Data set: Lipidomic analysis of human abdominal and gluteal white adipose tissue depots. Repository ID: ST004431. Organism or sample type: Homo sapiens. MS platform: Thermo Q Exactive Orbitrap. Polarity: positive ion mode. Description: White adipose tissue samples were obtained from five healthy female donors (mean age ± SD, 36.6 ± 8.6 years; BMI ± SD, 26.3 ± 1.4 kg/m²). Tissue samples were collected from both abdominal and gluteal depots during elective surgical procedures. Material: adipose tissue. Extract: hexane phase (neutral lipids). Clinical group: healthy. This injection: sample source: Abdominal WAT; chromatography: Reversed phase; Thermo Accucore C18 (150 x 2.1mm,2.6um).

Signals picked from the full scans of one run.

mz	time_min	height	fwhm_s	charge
686.203	30.14	1.7e5	506	-
295.213	30.14	7.5e4	48	-
631.810	30.19	1.2e5	282	-
674.775	30.19	1.1e5	293	-
497.425	30.19	9.7e4	363	-
341.094	30.19	8.6e4	58	-
336.238	30.19	7.7e4	42	-
601.521	30.19	7.6e4	24	-
340.293	30.23	9.5e4	195	-
557.865	30.23	7.1e4	21	-
536.803	30.28	1.6e5	363	-
289.274	30.28	1.4e5	437	-
530.407	30.28	8.0e4	26	-
570.438	30.41	9.5e4	138	-
751.629	30.45	7.2e4	64	-
575.848	30.50	8.7e4	194	-
687.202	30.50	7.7e4	27	-
514.410	30.50	7.6e4	42	-
552.198	30.54	1.2e5	374	-
563.822	30.59	1.4e5	402	-
363.311	30.59	9.0e4	243	-
410.857	30.63	6.0e5	410	-
350.988	30.63	2.1e5	391	-
420.333	30.72	8.6e4	82	-
832.242	30.72	7.1e4	16	-
337.274	30.76	6.8e4	19	-
686.440	30.81	1.2e5	282	-
601.521	30.81	8.1e4	61	-
412.854	30.85	3.8e5	410	-
493.351	30.85	1.7e5	431	-
866.777	30.85	8.4e4	77	-
512.417	30.90	3.5e5	580	-
549.414	30.90	1.5e5	445	-
713.613	30.90	8.0e4	27	-
855.830	30.90	7.5e4	58	-
640.587	30.94	2.0e5	533	1
569.434	30.94	1.8e5	274	-
261.077	30.94	1.6e5	352	-
455.314	30.94	1.6e5	402	-
655.571	30.94	7.9e4	19	-
665.462	30.99	8.7e4	69	-
917.800	30.99	7.4e4	21	-
425.215	31.03	3.5e5	464	-
670.563	31.03	8.3e4	98	-
441.298	31.07	7.0e5	415	-
521.382	31.07	2.7e5	447	-
311.257	31.07	1.5e5	450	-
514.410	31.07	8.5e4	90	-
703.868	31.07	7.3e4	40	-
284.911	31.12	2.3e5	474	-
865.769	31.12	1.2e5	347	-
553.461	31.12	1.2e5	325	-
550.219	31.12	8.0e4	58	-
557.446	31.16	9.4e4	339	-
460.364	31.16	9.3e4	101	-
751.629	31.16	7.7e4	61	-
283.227	31.21	9.1e4	341	-
352.984	31.21	7.3e4	85	-
546.832	31.30	4.2e5	304	-
655.336	31.30	9.8e4	101	-
348.991	31.34	2.2e5	339	-
687.203	31.34	6.9e4	42	-
263.082	31.38	8.4e4	72	-
340.293	31.38	8.1e4	106	-
888.766	31.43	1.8e5	276	-
592.542	31.43	1.1e5	407	-
502.411	31.43	8.0e4	80	-
832.242	31.43	7.7e4	24	-
633.807	31.43	7.5e4	13	-
478.928	31.43	7.4e4	61	-
655.571	31.43	6.8e4	24	-
614.819	31.47	3.8e5	266	-
682.807	31.47	3.0e5	252	-
309.205	31.47	2.4e5	506	-
862.750	31.47	1.5e5	439	-
381.225	31.47	1.1e5	301	-
558.510	31.47	8.2e4	80	-
530.406	31.47	7.8e4	21	-
876.732	31.47	7.3e4	13	-
623.305	31.47	6.7e4	27	-
478.845	31.52	4.7e5	402	-
478.179	31.52	9.5e4	127	-
291.253	31.56	2.4e5	583	-
550.492	31.56	7.5e4	21	-
420.969	31.60	8.9e4	207	-
442.302	31.69	2.3e5	426	-
391.108	31.69	1.9e5	328	-
453.399	31.69	7.7e4	48	-
365.106	31.69	7.4e4	24	-
469.330	31.74	2.6e5	413	-
606.788	31.74	1.4e5	325	-
439.872	31.74	1.3e5	366	-
550.219	31.74	7.8e4	58	-
627.237	31.74	7.2e4	13	-
616.817	31.78	2.5e5	263	-
637.561	31.78	8.6e4	42	-
665.462	31.78	7.2e4	16	-
285.299	31.83	9.1e4	334	-
341.094	31.83	7.8e4	56	-
344.866	31.87	2.1e5	421	-
385.235	31.87	1.5e5	388	-
541.451	31.87	7.8e4	27	-
685.437	31.91	2.4e5	413	-
672.778	31.91	1.4e5	285	-
267.158	31.91	9.0e4	312	-
917.800	31.91	7.2e4	37	-
750.794	31.96	2.3e5	234	-
284.994	31.96	1.5e5	391	-
878.737	31.96	1.4e5	423	-
773.275	31.96	9.0e4	104	-
752.792	32.00	1.7e5	220	-
464.912	32.00	9.1e4	212	-
251.163	32.00	8.9e4	328	-
286.908	32.00	8.7e4	104	-
832.241	32.00	6.8e4	24	-
818.782	32.05	1.9e5	210	-
470.334	32.05	9.6e4	111	-
659.288	32.09	1.5e5	377	-
604.791	32.09	1.4e5	331	-
740.766	32.09	1.1e5	236	-
293.173	32.09	1.0e5	309	-
426.219	32.09	9.4e4	133	-
255.159	32.09	7.6e4	35	-
354.895	32.14	4.1e5	290	-
415.273	32.14	3.4e5	394	-
480.841	32.14	3.2e5	347	-
430.244	32.14	2.1e5	260	-
450.896	32.14	1.1e5	186	-
363.311	32.14	8.8e4	64	-
314.278	32.14	7.6e4	32	-
427.246	32.14	7.4e4	48	-
820.779	32.22	1.2e5	199	-
565.819	32.22	8.1e4	35	-
684.804	32.27	2.2e5	250	-
507.860	32.27	9.7e4	220	-
641.592	32.27	8.6e4	69	-
371.327	32.27	7.5e4	74	-
476.330	32.27	7.1e4	13	-
548.829	32.31	2.8e5	293	-
265.217	32.31	1.6e5	496	-
276.879	32.31	7.6e4	13	-
672.526	32.31	7.1e4	19	-
352.898	32.36	1.2e6	309	-
336.129	32.36	3.7e5	352	-
918.811	32.36	1.3e5	349	-
488.957	32.36	1.2e5	228	-
742.762	32.36	1.0e5	210	-
429.241	32.40	6.9e5	284	-
429.262	32.40	1.8e5	423	-
385.155	32.40	1.8e5	322	-
522.386	32.40	9.2e4	279	-
518.884	32.40	8.7e4	93	-
371.885	32.40	7.6e4	32	-
336.238	32.40	7.0e4	37	-
954.757	32.45	1.1e5	130	-
337.235	32.45	1.1e5	358	-
619.353	32.45	9.6e4	350	-
497.832	32.45	8.9e4	32	-
767.784	32.45	8.4e4	56	-
835.768	32.45	7.5e4	19	-
393.299	32.49	8.6e5	421	1
437.876	32.49	3.6e5	466	-
505.864	32.49	3.1e5	322	-
573.851	32.49	2.8e5	268	-
641.839	32.49	2.5e5	223	-
369.888	32.49	2.2e5	501	-
886.766	32.49	1.3e5	149	-
312.363	32.53	6.2e5	633	-
709.826	32.53	2.1e5	188	-
777.813	32.53	2.0e5	133	-
425.135	32.53	1.4e5	143	-
845.801	32.53	1.4e5	119	-
326.378	32.58	1.5e6	585	1
488.873	32.58	1.5e6	239	1
556.861	32.58	1.3e6	199	-
624.848	32.58	1.2e6	157	1
447.904	32.58	1.1e6	19	-
692.836	32.58	9.9e5	130	1
515.892	32.58	8.8e5	16	-
760.823	32.58	8.4e5	40	1
583.880	32.58	7.6e5	16	-
423.200	32.58	6.9e5	274	1
379.917	32.58	6.6e5	27	-
828.810	32.58	6.4e5	16	-
259.133	32.58	6.3e5	40	-
651.867	32.58	6.2e5	13	-
896.798	32.58	5.2e5	13	-
299.111	32.58	4.9e5	352	-
558.858	32.58	4.2e5	210	-
332.332	32.58	3.6e5	527	-
365.106	32.58	3.5e5	13	-
1032.772	32.58	3.1e5	13	-
343.296	32.58	3.1e5	527	-
311.929	32.58	2.6e5	194	-
349.061	32.58	2.6e5	377	-
340.358	32.58	2.5e5	480	-
417.346	32.58	2.4e5	154	-
830.808	32.58	2.2e5	35	-
342.373	32.58	1.8e5	517	-
966.782	32.58	1.7e5	13	-
